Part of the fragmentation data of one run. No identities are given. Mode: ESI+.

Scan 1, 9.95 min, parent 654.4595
masses = np.array([654.454, 632.790, 226.956, 589.439, 430.916, 515.881, 227.961, 483.185, 518.974, 135.007, 294.948, 633.451, 635.080, 539.498, 270.982, 651.179, 652.591, 479.984, 651.799, 311.986, 611.958, 652.155, 197.970, 362.926, 521.153, 522.958, 651.474, 129.986])
heights = np.array([100, 98, 89, 74, 51, 47, 46, 44, 44, 43, 43, 43, 43, 42, 39, 39, 37, 36, 36, 35, 34, 34, 33, 33, 33, 33, 33, 32])

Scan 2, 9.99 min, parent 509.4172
masses = np.array([509.415, 507.320, 507.395, 507.802, 507.209, 327.186, 288.104, 226.966, 443.051, 215.094, 199.080, 405.860, 242.282, 285.243, 371.951, 425.336, 287.159, 304.970, 431.069, 306.898, 355.277, 506.297, 370.080, 451.984, 128.953, 192.944, 238.902, 371.157])
heights = np.array([100, 43, 33, 25, 24, 21, 20, 20, 19, 19, 19, 19, 17, 17, 17, 17, 15, 14, 14, 14, 14, 14, 12, 12, 12, 12, 12, 12])

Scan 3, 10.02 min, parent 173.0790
masses = np.array([173.079, 102.514, 159.098])
heights = np.array([100, 49, 39])

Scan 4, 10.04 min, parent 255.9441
masses = np.array([251.299, 151.130, 237.033, 254.162, 116.058, 185.071, 214.934, 237.882, 154.011, 186.014, 156.979, 234.929, 208.169, 218.908, 130.990, 232.930, 131.058, 213.132, 238.192, 115.087, 123.013, 232.007, 183.027, 219.206, 153.160, 183.078, 215.930, 222.967])
heights = np.array([100, 98, 86, 86, 83, 83, 83, 83, 79, 78, 75, 73, 71, 70, 68, 68, 65, 65, 65, 63, 63, 63, 62, 60, 57, 57, 57, 57])

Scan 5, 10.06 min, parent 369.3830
masses = np.array([369.385, 220.120, 268.255, 269.276, 367.227, 244.098, 254.089, 324.327, 329.249, 321.128])
heights = np.array([100, 27, 22, 21, 20, 20, 17, 17, 8, 7])

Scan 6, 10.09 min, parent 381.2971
masses = np.array([381.300, 90.980, 107.965, 93.013, 379.275, 132.038, 245.119, 379.337, 175.954, 203.073, 290.131, 315.224, 226.945, 377.058, 158.964])
heights = np.array([100, 32, 26, 26, 25, 22, 22, 19, 19, 18, 15, 15, 9, 9, 8])

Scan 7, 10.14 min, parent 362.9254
masses = np.array([226.951, 361.151, 158.966, 129.988, 90.980, 294.978, 320.871, 195.018, 228.956, 227.957, 360.111, 361.104, 105.034, 149.855, 295.943, 159.965, 296.087, 127.014, 293.098, 361.070, 362.930, 81.084, 225.820])
heights = np.array([100, 14, 13, 10, 8, 7, 7, 7, 7, 6, 6, 6, 6, 5, 5, 5, 5, 4, 4, 4, 4, 4, 3])

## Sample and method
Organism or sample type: Homo sapiens
Acquired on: maXis
Preparation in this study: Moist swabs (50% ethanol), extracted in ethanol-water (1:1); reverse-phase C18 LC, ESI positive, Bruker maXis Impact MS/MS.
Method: electrospray ionization (positive), C18 reverse phase, maXis Impact
Extract: ethanol-water (1:1)
Clinical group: healthy
Material: skin swab
Title: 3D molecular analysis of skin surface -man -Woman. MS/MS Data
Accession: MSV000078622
